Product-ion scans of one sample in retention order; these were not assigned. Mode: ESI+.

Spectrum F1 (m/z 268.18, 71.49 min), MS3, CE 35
212.051 Th, 100.0
252.121 Th, 5.2

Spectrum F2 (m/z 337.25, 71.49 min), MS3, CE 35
97.004 Th, 5.2
159.156 Th, 20.7
167.042 Th, 17.0
172.973 Th, 30.1
181.074 Th, 15.8
185.103 Th, 5.3
191.241 Th, 8.7
195.174 Th, 9.9
197.144 Th, 5.1
222.092 Th, 7.8
253.433 Th, 10.9
261.339 Th, 18.2
265.413 Th, 9.2
290.682 Th, 6.8
295.217 Th, 9.9
301.219 Th, 9.9
309.097 Th, 5.5
319.307 Th, 100.0

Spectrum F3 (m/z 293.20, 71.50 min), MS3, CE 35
131.053 Th, 5.7
137.137 Th, 4.8
178.968 Th, 3.5
195.232 Th, 8.3
197.026 Th, 15.8
213.370 Th, 4.6
217.284 Th, 4.3
223.041 Th, 5.5
233.225 Th, 10.8
235.200 Th, 31.0
237.385 Th, 7.7
251.097 Th, 9.9
257.191 Th, 10.3
263.113 Th, 3.5
264.833 Th, 5.4
265.625 Th, 4.9
275.256 Th, 100.0
276.087 Th, 3.5

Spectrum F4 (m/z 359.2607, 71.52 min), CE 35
246.940 Th, 2.8
251.296 Th, 5.3
271.138 Th, 3.3
285.232 Th, 3.3
308.985 Th, 2.5
312.877 Th, 3.4
314.288 Th, 2.4
315.354 Th, 3.4
323.055 Th, 6.1
328.088 Th, 3.0
341.352 Th, 100.0

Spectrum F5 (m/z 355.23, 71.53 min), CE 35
281.267 Th, 2.1
295.186 Th, 2.5
297.037 Th, 3.3
313.787 Th, 21.5
331.670 Th, 2.4
337.274 Th, 100.0

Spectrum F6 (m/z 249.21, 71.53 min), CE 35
100.906 Th, 10.6
133.011 Th, 4.3
172.045 Th, 2.9
172.988 Th, 100.0
175.001 Th, 20.6
191.095 Th, 3.0
193.047 Th, 2.8
207.194 Th, 5.0
221.016 Th, 6.6
230.980 Th, 23.4

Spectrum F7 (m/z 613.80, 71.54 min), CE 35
319.078 Th, 15.2
415.344 Th, 46.1
445.427 Th, 25.7
456.461 Th, 10.5
478.932 Th, 24.7
521.265 Th, 10.4
523.560 Th, 49.4
533.187 Th, 15.2
539.409 Th, 15.2
541.539 Th, 50.4
553.395 Th, 21.5
554.497 Th, 25.8
567.735 Th, 52.0
570.399 Th, 61.6
583.363 Th, 11.2
595.302 Th, 100.0
596.237 Th, 91.5
598.617 Th, 17.6

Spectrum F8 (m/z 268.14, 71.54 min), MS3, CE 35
212.069 Th, 100.0
252.074 Th, 6.8

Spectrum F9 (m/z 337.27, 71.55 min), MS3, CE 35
117.079 Th, 6.2
148.957 Th, 5.4
161.044 Th, 8.0
175.351 Th, 5.4
187.295 Th, 4.7
189.239 Th, 9.3
195.440 Th, 4.5
201.571 Th, 4.5
223.100 Th, 7.8
237.024 Th, 6.7
253.140 Th, 4.7
261.209 Th, 17.1
291.207 Th, 6.1
293.426 Th, 6.9
295.310 Th, 11.7
301.169 Th, 11.2
319.382 Th, 100.0
328.011 Th, 8.5

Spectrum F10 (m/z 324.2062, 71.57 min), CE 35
212.060 Th, 4.0
268.152 Th, 100.0

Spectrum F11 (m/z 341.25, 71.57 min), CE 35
182.929 Th, 2.3
247.265 Th, 2.2
323.334 Th, 100.0

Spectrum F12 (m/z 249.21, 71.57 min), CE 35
116.967 Th, 9.5
122.849 Th, 2.2
132.889 Th, 2.5
172.931 Th, 100.0
174.894 Th, 8.6
203.102 Th, 3.0
230.999 Th, 19.8

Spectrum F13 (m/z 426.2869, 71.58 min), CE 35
156.919 Th, 29.4
157.914 Th, 14.1
195.036 Th, 24.6
294.339 Th, 15.6
299.272 Th, 24.6
322.258 Th, 27.6
327.256 Th, 23.3
337.357 Th, 18.5
339.248 Th, 20.5
352.287 Th, 32.5
354.287 Th, 30.1
355.128 Th, 18.5
356.338 Th, 22.7
361.106 Th, 24.0
377.355 Th, 23.3
408.097 Th, 100.0
408.704 Th, 14.6
409.353 Th, 46.5

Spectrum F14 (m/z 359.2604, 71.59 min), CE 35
169.116 Th, 2.5
201.153 Th, 3.9
213.087 Th, 2.8
247.164 Th, 3.1
251.144 Th, 8.7
265.309 Th, 7.8
295.136 Th, 3.7
296.291 Th, 9.1
310.386 Th, 2.6
317.781 Th, 2.9
323.031 Th, 3.5
338.381 Th, 5.1
341.284 Th, 100.0

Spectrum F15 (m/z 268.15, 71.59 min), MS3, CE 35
212.093 Th, 100.0
252.170 Th, 4.6

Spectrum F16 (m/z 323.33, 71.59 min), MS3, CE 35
109.254 Th, 14.2
132.982 Th, 19.2
134.948 Th, 24.9
140.970 Th, 23.4
143.119 Th, 13.6
153.026 Th, 29.0
163.250 Th, 15.4
169.179 Th, 13.9
183.014 Th, 52.0
205.116 Th, 14.8
213.147 Th, 15.8
245.365 Th, 46.5
247.207 Th, 41.9
265.302 Th, 26.9
281.195 Th, 38.0
287.243 Th, 20.7
295.276 Th, 27.7
305.287 Th, 100.0

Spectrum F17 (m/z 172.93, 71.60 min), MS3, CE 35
58.989 Th, 12.6
114.905 Th, 100.0
116.884 Th, 84.3

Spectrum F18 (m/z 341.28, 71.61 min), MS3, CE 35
131.092 Th, 8.2
134.953 Th, 11.3
148.075 Th, 6.7
149.145 Th, 22.3
151.297 Th, 7.3
158.944 Th, 4.4
165.111 Th, 12.4
173.094 Th, 14.3
186.926 Th, 2.9
193.000 Th, 14.1
232.898 Th, 2.9
251.431 Th, 2.9
323.200 Th, 100.0

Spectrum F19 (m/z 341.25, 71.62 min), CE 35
121.032 Th, 3.0
134.898 Th, 2.1
143.022 Th, 2.2
161.102 Th, 2.0
283.153 Th, 2.5
295.212 Th, 2.6
299.801 Th, 3.1
305.299 Th, 4.5
323.258 Th, 100.0

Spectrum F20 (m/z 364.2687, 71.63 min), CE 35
109.097 Th, 12.4
122.970 Th, 14.6
139.002 Th, 14.8
152.876 Th, 18.2
180.989 Th, 10.3
202.962 Th, 10.0
206.036 Th, 6.1
217.186 Th, 5.6
259.244 Th, 11.5
277.192 Th, 11.4
278.705 Th, 11.0
297.155 Th, 7.9
305.340 Th, 100.0
315.342 Th, 11.8
328.726 Th, 34.9
334.100 Th, 10.9
346.187 Th, 70.3
347.285 Th, 88.2

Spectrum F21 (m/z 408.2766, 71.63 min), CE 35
203.115 Th, 12.6
213.064 Th, 8.9
222.232 Th, 9.2
297.333 Th, 7.9
312.330 Th, 9.3
336.836 Th, 18.8
343.298 Th, 9.9
355.258 Th, 14.9
359.330 Th, 20.9
362.218 Th, 10.4
363.128 Th, 28.7
367.121 Th, 16.1
372.838 Th, 10.9
377.182 Th, 7.2
380.235 Th, 17.4
390.328 Th, 100.0
391.302 Th, 72.9
398.711 Th, 44.2

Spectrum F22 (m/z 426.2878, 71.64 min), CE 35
133.065 Th, 5.6
135.032 Th, 5.6
154.921 Th, 4.2
205.066 Th, 3.9
239.269 Th, 3.4
240.144 Th, 3.4
261.151 Th, 4.1
263.269 Th, 7.6
281.291 Th, 4.6
299.286 Th, 11.9
310.241 Th, 5.3
338.201 Th, 7.7
339.293 Th, 4.3
362.309 Th, 6.8
385.175 Th, 11.8
390.050 Th, 20.1
408.406 Th, 100.0
409.257 Th, 3.2

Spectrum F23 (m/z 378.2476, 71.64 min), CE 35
123.072 Th, 7.3
140.964 Th, 12.2
182.892 Th, 10.6
192.882 Th, 16.0
208.119 Th, 18.5
213.181 Th, 10.7
222.171 Th, 8.1
249.096 Th, 7.6
255.072 Th, 15.3
259.290 Th, 10.2
262.938 Th, 9.8
291.357 Th, 15.0
332.750 Th, 20.0
336.978 Th, 6.6
342.985 Th, 79.3
357.810 Th, 6.4
360.300 Th, 100.0
361.147 Th, 54.1

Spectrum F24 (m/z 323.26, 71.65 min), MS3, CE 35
129.115 Th, 4.4
149.066 Th, 5.5
155.183 Th, 9.9
163.195 Th, 13.9
168.983 Th, 15.1
181.112 Th, 6.5
183.128 Th, 12.9
196.907 Th, 5.7
209.069 Th, 4.7
210.922 Th, 7.6
225.091 Th, 4.4
235.034 Th, 5.3
245.503 Th, 6.5
247.331 Th, 17.7
263.134 Th, 4.5
279.141 Th, 5.4
287.178 Th, 9.3
305.146 Th, 100.0

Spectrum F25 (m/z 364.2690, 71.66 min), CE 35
125.024 Th, 5.6
135.048 Th, 9.2
171.187 Th, 9.3
185.174 Th, 7.5
193.798 Th, 7.4
264.818 Th, 6.9
275.285 Th, 5.8
277.233 Th, 18.8
282.822 Th, 6.2
295.132 Th, 12.0
301.094 Th, 13.6
305.082 Th, 80.5
321.152 Th, 7.2
329.215 Th, 5.9
333.076 Th, 8.5
336.294 Th, 12.2
346.200 Th, 53.0
347.070 Th, 100.0

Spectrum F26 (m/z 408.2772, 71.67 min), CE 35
168.891 Th, 18.8
179.898 Th, 17.8
197.037 Th, 90.0
234.222 Th, 100.0
254.112 Th, 69.0
283.307 Th, 20.0
319.070 Th, 32.9
371.949 Th, 53.1
391.031 Th, 76.6

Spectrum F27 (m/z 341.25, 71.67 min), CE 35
135.071 Th, 2.0
169.039 Th, 2.1
247.267 Th, 4.9
255.244 Th, 2.0
295.014 Th, 2.9
305.287 Th, 6.0
323.291 Th, 100.0

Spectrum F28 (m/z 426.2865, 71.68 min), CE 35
121.116 Th, 17.4
173.201 Th, 8.3
183.006 Th, 6.1
247.313 Th, 9.6
252.881 Th, 10.6
265.058 Th, 6.1
281.309 Th, 16.9
322.110 Th, 17.4
362.401 Th, 15.7
367.894 Th, 35.8
368.855 Th, 7.3
370.213 Th, 13.7
376.911 Th, 12.9
387.012 Th, 6.0
391.026 Th, 23.3
407.732 Th, 42.5
408.354 Th, 100.0
418.669 Th, 13.1

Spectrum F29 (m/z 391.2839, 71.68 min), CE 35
112.967 Th, 12.1
148.942 Th, 100.0
150.058 Th, 46.8
150.909 Th, 11.5
166.978 Th, 16.9
168.038 Th, 21.2
183.118 Th, 7.4
261.018 Th, 12.1
262.031 Th, 7.1
279.861 Th, 75.8
289.161 Th, 11.0
302.066 Th, 8.9
325.164 Th, 23.8
343.196 Th, 59.7
348.387 Th, 16.3
357.061 Th, 13.0
361.106 Th, 27.5
375.250 Th, 21.9

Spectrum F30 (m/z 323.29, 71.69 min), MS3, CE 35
141.087 Th, 7.3
146.999 Th, 11.8
157.096 Th, 6.8
166.977 Th, 8.8
169.033 Th, 12.2
183.182 Th, 26.1
193.306 Th, 6.8
197.150 Th, 15.5
209.141 Th, 7.0
222.938 Th, 7.3
224.821 Th, 7.8
239.309 Th, 11.9
241.228 Th, 15.0
245.172 Th, 32.0
247.322 Th, 33.1
277.225 Th, 13.8
303.640 Th, 7.1
305.168 Th, 100.0

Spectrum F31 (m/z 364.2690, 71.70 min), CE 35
119.114 Th, 8.0
123.105 Th, 16.2
142.975 Th, 10.1
158.938 Th, 6.8
167.095 Th, 6.9
199.006 Th, 9.4
203.235 Th, 5.7
209.225 Th, 7.4
237.113 Th, 5.1
305.060 Th, 97.2
305.834 Th, 10.3
314.898 Th, 8.2
318.263 Th, 5.7
327.246 Th, 5.8
329.005 Th, 11.1
341.024 Th, 8.0
346.201 Th, 50.8
347.144 Th, 100.0

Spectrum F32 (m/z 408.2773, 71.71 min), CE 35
155.196 Th, 4.9
179.109 Th, 4.7
225.185 Th, 7.4
245.291 Th, 9.3
265.039 Th, 9.9
269.075 Th, 13.6
271.336 Th, 4.9
289.338 Th, 4.2
320.734 Th, 6.0
341.284 Th, 15.7
347.407 Th, 8.3
353.895 Th, 8.7
354.677 Th, 6.6
362.134 Th, 8.2
372.176 Th, 4.6
373.070 Th, 15.3
390.392 Th, 100.0
391.414 Th, 23.1

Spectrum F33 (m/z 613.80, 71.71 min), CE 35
300.290 Th, 5.8
324.985 Th, 25.7
343.269 Th, 14.6
399.398 Th, 9.0
433.154 Th, 42.1
439.848 Th, 9.8
489.041 Th, 20.1
492.049 Th, 36.9
537.237 Th, 13.9
547.101 Th, 14.6
553.543 Th, 20.9
567.044 Th, 27.3
577.438 Th, 75.2
595.532 Th, 100.0
596.390 Th, 11.5
597.268 Th, 58.5
607.199 Th, 9.0
608.728 Th, 42.3

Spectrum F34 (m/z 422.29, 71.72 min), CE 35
140.881 Th, 13.5
255.038 Th, 13.0
265.146 Th, 32.1
283.338 Th, 25.7
297.184 Th, 28.8
311.256 Th, 28.4
337.205 Th, 100.0
355.113 Th, 32.3
366.164 Th, 18.4
369.125 Th, 14.9
372.869 Th, 51.9
376.214 Th, 17.9
379.329 Th, 13.3
380.924 Th, 19.6
387.052 Th, 45.1
391.134 Th, 30.0
404.324 Th, 47.8
405.158 Th, 77.4

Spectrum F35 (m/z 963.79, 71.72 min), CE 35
324.169 Th, 16.9
381.105 Th, 10.0
475.361 Th, 14.8
528.482 Th, 26.0
658.330 Th, 27.5
742.447 Th, 26.0
754.551 Th, 21.8
780.879 Th, 26.4
853.708 Th, 14.2
862.360 Th, 16.2
867.351 Th, 17.3
894.276 Th, 26.1
900.107 Th, 100.0
916.680 Th, 28.1
920.078 Th, 52.1
933.971 Th, 78.5
935.324 Th, 23.3
935.974 Th, 12.4

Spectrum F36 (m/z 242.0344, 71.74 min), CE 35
183.082 Th, 2.9
200.006 Th, 4.2
200.851 Th, 100.0
213.905 Th, 3.9
223.177 Th, 5.1
224.120 Th, 11.5
225.148 Th, 6.1

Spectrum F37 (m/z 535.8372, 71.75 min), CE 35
158.951 Th, 14.6
198.996 Th, 58.3
339.251 Th, 13.5
373.164 Th, 39.4
447.817 Th, 28.7
454.181 Th, 18.2
461.885 Th, 64.2
467.274 Th, 78.7
490.388 Th, 29.6
517.926 Th, 16.4
527.022 Th, 100.0

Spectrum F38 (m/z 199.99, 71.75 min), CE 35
70.024 Th, 3.1
110.997 Th, 2.7
126.056 Th, 14.0
136.056 Th, 5.5
152.083 Th, 2.3
158.856 Th, 100.0
172.188 Th, 5.0
177.027 Th, 7.4
179.171 Th, 22.7

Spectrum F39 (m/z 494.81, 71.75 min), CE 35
242.008 Th, 2.6
263.233 Th, 3.2
272.147 Th, 2.3
367.674 Th, 2.9
389.172 Th, 3.5
428.391 Th, 2.5
439.170 Th, 2.1
453.899 Th, 100.0
463.224 Th, 2.7
471.055 Th, 5.7
471.679 Th, 5.5
477.082 Th, 14.8
480.386 Th, 4.1

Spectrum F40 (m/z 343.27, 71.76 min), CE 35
265.172 Th, 2.1
276.190 Th, 2.1
294.317 Th, 2.7
325.260 Th, 100.0

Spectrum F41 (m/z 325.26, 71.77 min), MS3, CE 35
121.060 Th, 5.4
128.803 Th, 5.3
135.353 Th, 10.0
142.931 Th, 9.1
145.092 Th, 7.6
155.098 Th, 8.2
168.645 Th, 8.0
171.019 Th, 8.5
173.005 Th, 7.9
183.070 Th, 10.7
185.032 Th, 10.1
209.195 Th, 5.9
241.256 Th, 7.0
247.228 Th, 34.3
265.245 Th, 8.3
269.466 Th, 5.6
289.281 Th, 8.3
307.294 Th, 100.0

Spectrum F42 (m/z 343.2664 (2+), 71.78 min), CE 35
172.902 Th, 2.9
175.110 Th, 2.0
251.064 Th, 2.1
294.055 Th, 2.2
297.431 Th, 2.7
299.421 Th, 2.8
301.925 Th, 8.4
307.348 Th, 5.1
310.981 Th, 2.8
324.779 Th, 15.5
325.410 Th, 100.0

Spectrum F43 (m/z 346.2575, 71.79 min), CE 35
113.014 Th, 9.3
165.043 Th, 9.1
171.075 Th, 13.4
215.020 Th, 8.5
223.071 Th, 21.3
236.794 Th, 18.4
257.278 Th, 15.1
275.208 Th, 50.0
293.068 Th, 17.6
297.133 Th, 14.5
300.002 Th, 39.9
304.767 Th, 14.2
310.969 Th, 53.3
314.863 Th, 35.6
325.259 Th, 22.6
327.254 Th, 20.7
328.218 Th, 100.0
329.165 Th, 41.9

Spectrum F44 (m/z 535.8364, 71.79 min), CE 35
240.229 Th, 8.6
386.436 Th, 16.3
395.706 Th, 10.4
424.282 Th, 21.8
436.995 Th, 18.9
449.447 Th, 16.8
453.666 Th, 26.2
457.937 Th, 10.4
473.324 Th, 36.2
477.015 Th, 9.7
491.452 Th, 9.0
492.262 Th, 11.8
499.911 Th, 35.2
505.252 Th, 17.8
516.161 Th, 18.3
517.379 Th, 100.0
518.348 Th, 47.2
521.891 Th, 24.5

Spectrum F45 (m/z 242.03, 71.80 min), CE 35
81.005 Th, 4.8
108.060 Th, 5.2
121.059 Th, 3.3
136.952 Th, 4.5
140.090 Th, 3.2
141.063 Th, 5.8
153.832 Th, 2.4
180.963 Th, 2.9
184.165 Th, 7.1
195.892 Th, 3.3
197.189 Th, 3.8
200.844 Th, 100.0
222.848 Th, 4.5
224.191 Th, 11.3
225.235 Th, 5.0

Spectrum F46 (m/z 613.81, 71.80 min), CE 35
189.062 Th, 11.1
246.076 Th, 19.2
350.354 Th, 35.7
416.676 Th, 27.3
422.981 Th, 15.3
468.318 Th, 24.2
471.093 Th, 61.6
479.124 Th, 27.4
482.313 Th, 11.2
498.572 Th, 10.2
505.190 Th, 21.1
539.376 Th, 15.6
560.298 Th, 9.2
568.938 Th, 48.2
577.229 Th, 63.5
595.315 Th, 100.0
596.462 Th, 54.0
605.137 Th, 97.8

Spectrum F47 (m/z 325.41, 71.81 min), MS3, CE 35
109.134 Th, 3.8
118.590 Th, 3.7
123.373 Th, 4.8
135.324 Th, 4.1
141.265 Th, 3.6
154.840 Th, 6.0
163.071 Th, 6.1
168.928 Th, 5.7
172.827 Th, 10.7
177.028 Th, 6.4
183.118 Th, 10.1
193.029 Th, 5.4
211.075 Th, 15.2
225.174 Th, 4.1
237.384 Th, 4.4
247.214 Th, 31.4
289.213 Th, 10.6
307.237 Th, 100.0

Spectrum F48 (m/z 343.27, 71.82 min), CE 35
265.114 Th, 3.7
307.247 Th, 4.7
325.305 Th, 100.0

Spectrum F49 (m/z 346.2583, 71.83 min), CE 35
123.101 Th, 12.4
130.947 Th, 14.6
151.056 Th, 15.4
193.145 Th, 14.4
215.016 Th, 26.2
226.984 Th, 42.1
235.254 Th, 32.1
241.214 Th, 18.7
251.226 Th, 27.9
257.241 Th, 45.2
275.269 Th, 79.7
293.298 Th, 76.7
297.163 Th, 59.0
301.281 Th, 24.9
310.762 Th, 50.7
314.889 Th, 12.5
328.132 Th, 100.0
329.065 Th, 77.6

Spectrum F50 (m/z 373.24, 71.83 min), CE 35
118.902 Th, 2.3
148.901 Th, 2.9
238.794 Th, 2.3
252.761 Th, 2.3
263.115 Th, 2.5
275.067 Th, 2.7
279.292 Th, 25.0
313.014 Th, 2.5
316.002 Th, 4.2
319.216 Th, 7.0
331.881 Th, 3.5
337.405 Th, 10.0
339.316 Th, 9.2
355.223 Th, 100.0
356.379 Th, 5.4
357.148 Th, 2.1

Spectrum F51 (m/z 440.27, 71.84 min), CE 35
140.963 Th, 17.7
151.011 Th, 5.8
217.269 Th, 15.6
273.019 Th, 27.6
326.215 Th, 11.6
327.200 Th, 8.8
329.043 Th, 8.6
353.140 Th, 15.5
382.098 Th, 8.1
393.936 Th, 14.4
404.259 Th, 41.8
410.387 Th, 66.5
422.258 Th, 100.0
423.430 Th, 4.7

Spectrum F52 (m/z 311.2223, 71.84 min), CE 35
239.103 Th, 2.3
250.957 Th, 3.8
253.084 Th, 5.5
275.170 Th, 6.3
281.264 Th, 2.1
293.219 Th, 100.0

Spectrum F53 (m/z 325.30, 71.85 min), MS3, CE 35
108.855 Th, 8.9
123.184 Th, 4.1
134.686 Th, 3.4
145.160 Th, 3.0
149.180 Th, 3.6
151.188 Th, 6.3
168.948 Th, 6.1
182.965 Th, 4.3
187.139 Th, 4.7
195.292 Th, 7.2
227.186 Th, 3.4
239.065 Th, 4.1
240.082 Th, 3.5
243.254 Th, 6.7
247.277 Th, 36.3
269.227 Th, 9.0
279.184 Th, 3.0
307.211 Th, 100.0

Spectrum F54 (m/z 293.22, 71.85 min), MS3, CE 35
123.042 Th, 2.9
153.074 Th, 3.2
177.037 Th, 7.2
183.089 Th, 6.7
191.282 Th, 5.1
197.233 Th, 6.7
209.416 Th, 4.2
210.964 Th, 2.7
215.074 Th, 3.6
217.000 Th, 7.8
223.204 Th, 3.8
233.021 Th, 15.5
235.160 Th, 17.0
237.066 Th, 9.7
247.167 Th, 3.2
251.248 Th, 2.7
257.117 Th, 15.1
275.328 Th, 100.0

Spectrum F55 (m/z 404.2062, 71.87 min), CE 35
257.282 Th, 2.0
327.320 Th, 3.7
337.305 Th, 26.6
341.938 Th, 4.2
344.873 Th, 3.9
355.116 Th, 43.7
359.354 Th, 2.1
368.929 Th, 13.7
373.087 Th, 3.6
387.069 Th, 100.0
394.976 Th, 7.3

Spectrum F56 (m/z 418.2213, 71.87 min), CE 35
281.083 Th, 5.7
355.391 Th, 6.4
369.125 Th, 6.8
381.762 Th, 2.7
387.095 Th, 100.0
400.042 Th, 3.0
401.014 Th, 2.1

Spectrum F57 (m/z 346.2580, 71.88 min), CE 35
190.878 Th, 14.8
209.198 Th, 19.9
223.165 Th, 14.0
227.099 Th, 14.6
235.160 Th, 27.3
239.108 Th, 15.0
250.943 Th, 11.4
275.228 Th, 42.9
293.339 Th, 32.4
297.112 Th, 65.1
299.795 Th, 13.3
301.143 Th, 16.1
305.155 Th, 14.3
309.189 Th, 13.5
315.003 Th, 12.1
328.245 Th, 100.0
329.119 Th, 49.9
337.729 Th, 17.7

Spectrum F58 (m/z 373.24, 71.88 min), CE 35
132.991 Th, 2.5
138.825 Th, 2.5
201.006 Th, 2.6
226.931 Th, 3.4
235.138 Th, 3.8
244.162 Th, 3.0
245.017 Th, 4.8
258.130 Th, 5.2
265.158 Th, 3.5
272.983 Th, 3.8
299.260 Th, 3.7
311.204 Th, 3.9
315.164 Th, 2.4
323.072 Th, 3.7
325.240 Th, 3.4
326.832 Th, 6.1
337.371 Th, 16.0
355.307 Th, 100.0

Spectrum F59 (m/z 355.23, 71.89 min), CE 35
225.159 Th, 2.9
243.187 Th, 2.6
255.202 Th, 2.9
261.328 Th, 2.5
295.206 Th, 2.2
297.001 Th, 3.1
313.828 Th, 27.6
337.247 Th, 100.0

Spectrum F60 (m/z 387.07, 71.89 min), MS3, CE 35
126.875 Th, 3.6
137.304 Th, 5.8
203.323 Th, 18.1
221.262 Th, 14.5
223.412 Th, 16.8
233.059 Th, 18.0
262.889 Th, 21.4
267.140 Th, 11.9
281.060 Th, 100.0
331.216 Th, 7.4
368.111 Th, 14.0

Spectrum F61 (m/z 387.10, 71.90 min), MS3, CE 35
119.075 Th, 13.4
126.924 Th, 10.5
145.089 Th, 6.5
173.158 Th, 5.4
202.976 Th, 4.7
214.099 Th, 2.9
232.670 Th, 2.1
233.431 Th, 8.5
245.198 Th, 6.6
263.184 Th, 44.2
265.041 Th, 32.3
281.062 Th, 100.0
295.150 Th, 2.3
368.943 Th, 2.6

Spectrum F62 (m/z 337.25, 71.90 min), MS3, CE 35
121.238 Th, 4.7
131.191 Th, 5.0
136.887 Th, 4.0
169.137 Th, 6.1
173.027 Th, 10.4
181.197 Th, 8.6
195.101 Th, 8.2
199.178 Th, 6.4
223.081 Th, 6.2
225.289 Th, 10.0
229.322 Th, 9.7
239.304 Th, 4.9
243.334 Th, 13.1
253.189 Th, 5.8
255.320 Th, 6.8
276.918 Th, 5.4
296.375 Th, 9.0
319.274 Th, 100.0

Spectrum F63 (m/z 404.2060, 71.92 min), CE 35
337.332 Th, 14.8
355.186 Th, 27.5
387.037 Th, 100.0

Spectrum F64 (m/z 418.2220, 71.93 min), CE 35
262.873 Th, 2.1
265.157 Th, 2.3
267.046 Th, 2.9
281.116 Th, 4.4
369.206 Th, 6.7
387.102 Th, 100.0
399.411 Th, 3.2

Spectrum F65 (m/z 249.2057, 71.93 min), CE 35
114.850 Th, 34.5
116.912 Th, 7.4
172.930 Th, 100.0
175.059 Th, 6.1
231.066 Th, 8.2

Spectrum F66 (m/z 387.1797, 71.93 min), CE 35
119.109 Th, 19.7
127.037 Th, 35.5
137.047 Th, 10.3
144.852 Th, 6.8
208.902 Th, 4.4
213.192 Th, 3.5
233.268 Th, 14.4
245.148 Th, 12.6
262.965 Th, 59.0
265.122 Th, 24.9
281.084 Th, 100.0
283.280 Th, 5.4
299.351 Th, 18.7
351.353 Th, 7.2
356.125 Th, 3.8
366.273 Th, 5.8
369.212 Th, 72.6
378.419 Th, 6.8

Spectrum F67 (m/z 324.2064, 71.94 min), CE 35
212.134 Th, 4.2
268.193 Th, 100.0

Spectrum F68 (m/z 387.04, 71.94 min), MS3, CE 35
119.090 Th, 15.4
126.960 Th, 9.2
137.024 Th, 7.6
144.713 Th, 5.6
157.180 Th, 4.1
203.194 Th, 4.0
223.235 Th, 4.7
233.056 Th, 39.8
245.171 Th, 11.9
262.994 Th, 46.3
265.094 Th, 7.2
281.172 Th, 100.0
316.216 Th, 3.4
368.605 Th, 17.6
369.462 Th, 4.6

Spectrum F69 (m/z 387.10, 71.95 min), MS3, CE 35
119.092 Th, 11.3
126.820 Th, 3.0
137.174 Th, 2.2
144.967 Th, 11.8
173.215 Th, 2.1
203.175 Th, 3.2
214.079 Th, 3.8
214.976 Th, 2.0
233.150 Th, 15.8
245.102 Th, 13.1
263.098 Th, 58.1
265.155 Th, 16.4
281.151 Th, 100.0
369.216 Th, 7.1

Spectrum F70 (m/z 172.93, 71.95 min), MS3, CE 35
58.777 Th, 24.1
69.110 Th, 6.8
113.658 Th, 9.6
114.691 Th, 40.1
116.897 Th, 100.0

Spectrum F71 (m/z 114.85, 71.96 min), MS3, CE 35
70.601 Th, 100.0

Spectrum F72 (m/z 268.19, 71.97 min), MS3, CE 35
183.955 Th, 2.4
212.042 Th, 100.0
252.090 Th, 6.5

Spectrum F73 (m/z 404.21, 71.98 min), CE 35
337.133 Th, 2.2
355.181 Th, 13.1
387.037 Th, 100.0

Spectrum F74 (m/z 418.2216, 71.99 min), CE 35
266.917 Th, 3.7
281.211 Th, 6.6
369.196 Th, 6.4
387.109 Th, 100.0

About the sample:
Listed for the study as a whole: food metagenome, blank sample
Mass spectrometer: LTQ-FT (Thermo Fisher Scientific)
Sample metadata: organism: food metagenome; food: Yogurt
Project: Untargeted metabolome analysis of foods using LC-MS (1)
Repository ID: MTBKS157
